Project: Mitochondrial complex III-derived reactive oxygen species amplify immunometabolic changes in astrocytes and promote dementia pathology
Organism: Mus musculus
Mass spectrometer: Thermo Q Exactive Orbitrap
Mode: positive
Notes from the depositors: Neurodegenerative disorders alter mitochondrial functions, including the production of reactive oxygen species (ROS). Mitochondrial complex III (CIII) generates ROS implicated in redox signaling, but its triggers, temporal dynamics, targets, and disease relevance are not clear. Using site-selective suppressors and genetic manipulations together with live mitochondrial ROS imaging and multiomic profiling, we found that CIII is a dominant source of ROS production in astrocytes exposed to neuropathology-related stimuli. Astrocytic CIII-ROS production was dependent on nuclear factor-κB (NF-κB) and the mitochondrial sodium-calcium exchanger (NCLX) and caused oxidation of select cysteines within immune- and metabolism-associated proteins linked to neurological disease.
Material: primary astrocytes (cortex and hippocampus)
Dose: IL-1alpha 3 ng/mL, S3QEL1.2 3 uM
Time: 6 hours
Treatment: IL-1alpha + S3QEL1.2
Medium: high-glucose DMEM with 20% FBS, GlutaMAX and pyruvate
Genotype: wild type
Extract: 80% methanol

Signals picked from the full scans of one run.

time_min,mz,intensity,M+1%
1.85,834.526,7.6e4,-
1.85,702.506,7.0e4,-
1.85,81.616,6.3e4,-
1.85,816.587,6.2e4,-
1.85,354.336,5.9e4,-
1.85,770.508,5.1e4,-
1.87,486.345,1.2e5,-
1.87,887.562,9.2e4,-
1.87,470.166,8.7e4,-
1.87,404.219,8.1e4,-
1.87,784.512,7.0e4,-
1.87,219.173,7.0e4,-
1.87,722.558,6.7e4,-
1.87,772.618,5.7e4,-
1.87,352.320,5.3e4,-
1.87,866.635,5.2e4,-
1.87,78.285,3.2e4,-
1.89,729.589,3.0e5,58
1.89,486.306,1.8e5,-
1.89,526.153,1.5e5,-
1.89,601.203,1.3e5,46
1.89,788.544,9.8e4,-
1.89,78.174,9.6e4,-
1.89,84.057,7.6e4,-
1.89,877.560,7.2e4,-
1.89,371.352,7.0e4,-
1.89,720.585,5.4e4,-
1.89,444.295,5.2e4,-
1.89,336.325,5.2e4,-
1.91,486.161,3.9e5,30
1.91,323.185,2.9e5,-
1.91,440.281,2.1e5,31
1.91,387.192,2.0e5,-
1.91,689.558,1.9e5,53
1.91,430.279,1.9e5,-
1.91,413.253,1.4e5,-
1.91,356.261,1.2e5,-
1.91,717.589,1.1e5,-
1.91,395.242,8.0e4,-
1.91,259.169,7.9e4,-
1.91,227.200,7.6e4,-
1.91,195.138,6.1e4,-
1.91,690.505,5.8e4,-
1.91,329.153,5.7e4,-
1.91,439.284,5.6e4,-
1.91,358.277,5.3e4,-
1.91,527.435,4.8e4,-
1.93,384.295,4.0e5,22
1.93,544.142,3.3e5,38
1.93,675.542,1.9e5,56
1.93,759.634,1.2e5,-
1.93,445.246,1.1e5,-
1.93,367.268,9.5e4,-
1.93,566.302,8.9e4,-
1.93,757.620,8.0e4,-
1.93,818.637,7.9e4,58
1.95,419.239,2.7e5,25
1.95,330.246,1.6e5,-
1.95,230.175,1.0e5,-
1.95,446.274,1.0e5,-
1.95,213.148,8.6e4,-
1.95,399.156,5.1e4,-
1.95,444.132,5.0e4,-
1.95,673.527,4.7e4,-
1.95,308.279,4.3e4,-
1.97,358.222,2.2e5,-
1.97,309.159,1.6e5,-
1.97,429.248,1.5e5,-
1.97,172.169,1.5e5,-
1.97,442.134,1.2e5,-
1.97,787.663,6.3e4,-
1.97,324.188,6.0e4,-
1.97,163.111,4.4e4,-
1.97,149.059,3.9e4,-
1.97,118.065,3.6e4,-
1.97,209.153,3.3e4,-
1.99,146.980,1.9e5,-
1.99,123.080,6.6e4,-
1.99,269.099,5.9e4,-
1.99,127.112,4.5e4,-
1.99,244.227,4.3e4,-
1.99,152.070,4.2e4,-
1.99,401.262,4.0e4,-
1.99,431.283,3.8e4,-
2.01,326.253,2.8e5,17
2.01,291.180,2.6e5,-
2.01,199.180,1.7e5,-
2.01,288.253,1.6e5,-
2.01,159.157,1.4e5,-
2.01,435.214,1.3e5,-
2.01,295.226,9.5e4,-
2.01,450.358,9.2e4,-
2.01,297.084,8.7e4,-
2.01,725.557,8.4e4,-
2.01,186.185,5.6e4,-
2.01,228.196,5.2e4,-
2.01,331.249,4.7e4,-
2.01,490.322,4.1e4,-
2.01,192.138,3.8e4,-
2.01,197.153,3.6e4,-
2.03,379.248,9.5e4,-
2.03,313.237,9.3e4,-
2.03,466.175,6.3e4,-
2.03,489.161,5.3e4,-
2.03,211.133,4.4e4,-
2.03,474.357,3.8e4,-
2.03,167.106,3.8e4,-
2.03,552.401,3.7e4,-
2.03,131.081,3.6e4,-
2.03,172.133,3.3e4,-
2.05,494.360,1.5e5,28
2.05,572.370,1.4e5,33
2.05,570.354,1.2e5,39
2.05,308.206,1.0e5,-
2.05,218.154,6.1e4,-
2.05,371.290,6.1e4,-
2.05,538.386,4.9e4,-
2.05,224.185,4.8e4,-
2.05,349.233,4.8e4,-
2.05,446.295,4.6e4,-
2.07,506.360,1.5e5,36
2.07,148.097,1.4e5,-
2.07,288.289,1.2e5,-
2.07,330.263,1.2e5,-
2.07,207.159,1.1e5,-
2.07,89.060,1.1e5,-
2.07,550.386,8.0e4,-
2.07,285.094,7.3e4,-
2.07,696.436,7.0e4,-
2.07,550.122,6.8e4,-
2.07,313.163,6.7e4,-
2.07,454.388,5.3e4,-
2.07,436.355,5.3e4,-
2.07,452.373,4.5e4,-
2.07,360.362,4.3e4,-
2.09,251.185,4.0e5,14
2.09,428.374,3.1e5,27
2.09,508.376,2.7e5,30
2.09,185.114,2.4e5,-
2.09,143.118,7.4e4,-
2.09,272.221,6.6e4,-
2.09,359.163,5.8e4,-
2.09,83.058,4.6e4,-
2.09,357.235,4.6e4,-
2.09,145.122,3.6e4,-
2.11,142.123,3.4e5,-
2.11,424.341,2.6e5,28
2.11,652.411,1.6e5,35
2.11,446.326,1.3e5,39
2.11,170.129,1.0e5,-
2.11,568.339,8.4e4,-
2.11,422.326,8.0e4,-
2.11,230.211,5.9e4,-
2.11,548.371,4.7e4,-
2.11,331.175,4.6e4,-
2.11,402.270,4.2e4,-
2.11,191.127,4.1e4,-
2.11,328.211,3.9e4,-
2.11,332.069,3.9e4,-
2.11,115.075,3.5e4,-
2.13,564.358,3.2e5,29
2.13,546.354,3.1e5,35
2.13,608.384,2.3e5,29
2.13,414.357,8.8e4,-
2.13,402.348,8.2e4,-
2.13,125.107,4.1e4,-
2.13,348.201,3.1e4,-
2.13,183.101,3.1e4,-
2.15,520.335,3.7e5,29
2.15,480.344,3.6e5,27
2.15,434.339,1.3e5,34
2.15,297.242,8.5e4,-
2.15,267.195,5.7e4,-
2.15,360.191,4.5e4,-
2.17,412.341,1.1e5,-
2.17,279.231,4.3e4,-
2.17,237.169,4.1e4,-
2.17,337.234,4.0e4,-
2.17,451.360,2.9e4,-
2.19,436.253,1.5e5,22
2.19,216.196,1.2e5,-
2.19,477.280,8.2e4,-
2.19,311.185,7.6e4,-
2.19,318.300,5.8e4,-
2.19,275.277,4.7e4,-
2.19,315.252,4.4e4,-
2.19,116.107,4.0e4,-
2.19,343.259,3.5e4,-
2.19,342.227,3.0e4,-
2.22,332.331,4.2e5,24
2.22,476.306,4.1e5,22
2.22,432.280,3.9e5,21
2.22,175.119,1.5e5,-
2.22,510.355,1.5e5,32
2.22,386.326,1.2e5,26
2.22,441.209,8.2e4,-
2.22,302.232,6.9e4,-
2.22,285.205,6.0e4,-
2.22,246.152,6.0e4,-
2.22,290.268,4.7e4,-
2.22,204.138,4.0e4,-
2.22,534.295,3.0e4,-
2.24,396.310,1.8e5,25
2.24,508.339,1.2e5,36
2.24,210.170,7.4e4,-
2.24,530.323,6.5e4,-
2.24,194.139,4.9e4,-
2.24,155.118,4.9e4,-
2.24,215.125,4.0e4,-
2.26,388.253,3.9e5,17
2.26,443.118,3.2e5,25
2.26,193.143,2.6e5,11
2.26,274.273,2.3e5,-
2.26,526.292,8.8e4,-
2.26,159.101,4.6e4,-
2.26,501.335,3.2e4,-
2.28,394.295,3.1e5,26
2.28,300.289,3.0e5,-
2.28,466.329,2.2e5,26
2.28,442.352,2.1e5,30
2.28,502.292,1.6e5,35
2.28,369.079,1.3e5,22
2.28,230.248,1.2e5,-
2.28,218.129,6.6e4,-
2.28,156.077,5.4e4,-
2.28,384.310,5.1e4,-
2.28,528.308,5.0e4,-
2.28,223.154,4.4e4,-
2.28,203.139,4.4e4,-
2.28,135.101,4.0e4,-
2.28,268.096,3.6e4,-
2.28,179.063,2.8e4,-
2.30,304.299,2.6e5,24
2.30,518.321,2.5e5,29
2.30,480.308,1.4e5,29
2.30,464.313,1.3e5,26
2.30,282.279,8.1e4,-
2.30,298.274,6.9e4,-
2.30,464.336,5.3e4,-
2.30,272.258,4.9e4,-
2.30,452.313,4.7e4,-
2.30,516.305,4.7e4,-
2.30,466.352,3.8e4,-
2.30,338.260,3.1e4,-
2.30,158.117,2.9e4,-
2.30,153.050,2.8e4,-
2.32,344.227,3.7e5,16
2.32,482.324,2.0e5,28
2.32,438.297,1.8e5,23
2.32,482.361,1.2e5,24
2.32,444.368,4.4e4,-
2.32,392.278,4.1e4,-
2.32,491.360,3.4e4,-
2.32,156.138,3.1e4,-
2.32,504.306,3.0e4,-
2.34,301.293,6.1e4,-
2.34,269.211,6.0e4,-
2.34,205.097,5.6e4,-
2.34,237.196,5.4e4,-
2.34,90.091,4.8e4,-
2.34,327.201,4.5e4,-
2.34,440.337,3.8e4,-
2.34,309.203,3.7e4,-
2.34,213.113,3.0e4,-
2.36,358.295,3.7e4,-
2.36,272.185,2.9e4,-
2.38,468.308,2.3e5,33
2.38,371.299,1.0e5,-
2.38,246.242,8.4e4,-
2.38,438.320,8.1e4,-
2.38,328.175,4.7e4,-
2.41,300.201,3.5e5,11
2.41,283.175,1.2e5,-
2.41,368.279,8.6e4,27
2.41,454.292,8.3e4,23
2.41,279.091,4.5e4,-
2.43,344.279,1.6e5,22
2.43,416.337,1.2e5,29
2.43,209.138,4.9e4,-
2.43,343.295,2.9e4,-
2.43,454.329,2.9e4,-
2.45,301.284,3.7e4,-
2.45,161.117,3.6e4,-
2.47,179.128,7.9e4,-
2.47,318.279,4.0e4,-
2.49,256.175,3.6e5,11
2.49,414.321,1.5e5,27
2.49,88.076,8.3e4,-
2.49,342.263,7.1e4,-
2.49,262.165,2.9e4,-
2.52,272.131,1.2e5,-
2.52,100.112,7.6e4,-
2.52,261.130,3.7e4,-
2.54,100.076,4.1e5,5
2.56,348.325,6.0e4,-
2.56,192.159,3.0e4,-
2.56,353.186,2.7e4,-
2.58,331.204,1.5e5,22
2.60,281.295,5.2e4,-
2.60,157.083,3.1e4,-
2.60,144.048,2.9e4,-
2.60,412.305,2.8e4,-
2.65,517.330,2.3e5,24
2.65,212.149,1.8e5,-
2.65,500.303,8.6e4,34
2.65,524.298,5.8e4,25
2.65,174.149,4.4e4,-
2.65,302.305,4.3e4,-
2.65,253.175,3.7e4,-
2.65,204.105,3.2e4,-
2.65,133.086,2.9e4,-
2.65,118.082,2.9e4,-
2.67,217.104,1.5e5,-
2.67,388.305,1.2e5,-
2.67,464.282,8.1e4,33
2.67,522.286,7.1e4,27
2.67,316.248,5.6e4,-
2.67,482.293,5.0e4,33
2.67,183.974,3.7e4,-
2.67,526.313,3.5e4,-
2.67,152.082,3.0e4,-
2.69,386.289,2.0e5,24
2.69,544.267,3.7e4,-
2.69,144.102,3.2e4,-
2.72,199.119,5.5e4,-
2.74,172.097,7.1e4,-
2.74,239.079,5.2e4,-
2.74,314.232,3.9e4,-
2.76,138.091,4.8e4,-
2.76,198.052,4.0e4,-
2.78,384.274,6.6e4,22
2.81,190.143,8.7e4,-
2.81,353.047,8.3e4,20
2.81,86.024,4.2e4,-
2.81,193.002,2.9e4,-
2.85,134.081,5.6e4,-
2.85,100.039,5.5e4,-
2.87,320.294,3.2e5,25
2.87,143.081,4.3e4,-
2.89,266.172,3.8e5,15
2.89,168.123,3.4e5,-
2.89,302.243,2.6e5,16
2.89,360.274,2.3e5,18
2.89,173.078,2.1e5,-
2.89,358.258,1.3e5,25
2.89,300.216,4.6e4,-
2.89,267.145,4.4e4,-
2.89,245.186,3.8e4,-
2.89,198.185,3.6e4,-
2.89,165.102,2.9e4,-
2.92,199.094,2.2e5,-
2.92,288.216,2.0e5,19
2.92,450.321,1.7e5,27
2.92,177.112,1.5e5,-
2.92,286.201,1.3e5,-
2.92,432.310,1.1e5,31
2.92,231.124,7.9e4,-
2.92,221.076,5.7e4,-
2.92,414.300,5.7e4,36
2.92,472.303,5.6e4,31
2.92,169.133,5.3e4,-
2.92,247.154,4.8e4,-
2.92,133.086,3.1e4,-
2.92,83.063,2.9e4,-
2.92,218.138,2.7e4,-
2.94,467.347,7.5e4,33
2.94,261.120,3.5e4,-
2.94,571.213,3.3e4,-
2.94,176.128,3.1e4,-
2.96,332.242,2.3e5,17
2.96,129.102,1.3e5,-
2.96,274.201,9.3e4,15
2.96,159.076,7.8e4,-
2.96,230.175,5.4e4,-
2.96,330.227,4.0e4,-
2.96,212.164,3.4e4,-
2.96,224.088,2.7e4,-
2.98,128.953,2.1e5,-
2.98,118.082,3.0e4,-
3.01,74.060,2.5e5,-
3.01,533.325,3.6e4,-
3.03,107.967,3.4e5,-
3.03,148.993,2.1e5,-
3.03,192.944,1.7e5,-
3.03,209.052,1.4e5,-
3.03,104.107,1.3e5,-
3.03,123.941,8.7e4,-
3.03,85.076,6.4e4,-
3.03,140.082,4.8e4,-
3.03,115.086,4.8e4,-
3.03,112.050,3.5e4,-
3.03,165.925,3.3e4,-
3.03,117.066,3.2e4,-
3.03,145.097,2.9e4,-
3.12,81.025,1.3e5,-
3.12,96.048,9.4e4,-
3.12,164.930,6.3e4,-
3.12,124.964,3.0e4,-
3.14,208.154,3.0e4,-
3.16,204.993,3.1e4,-
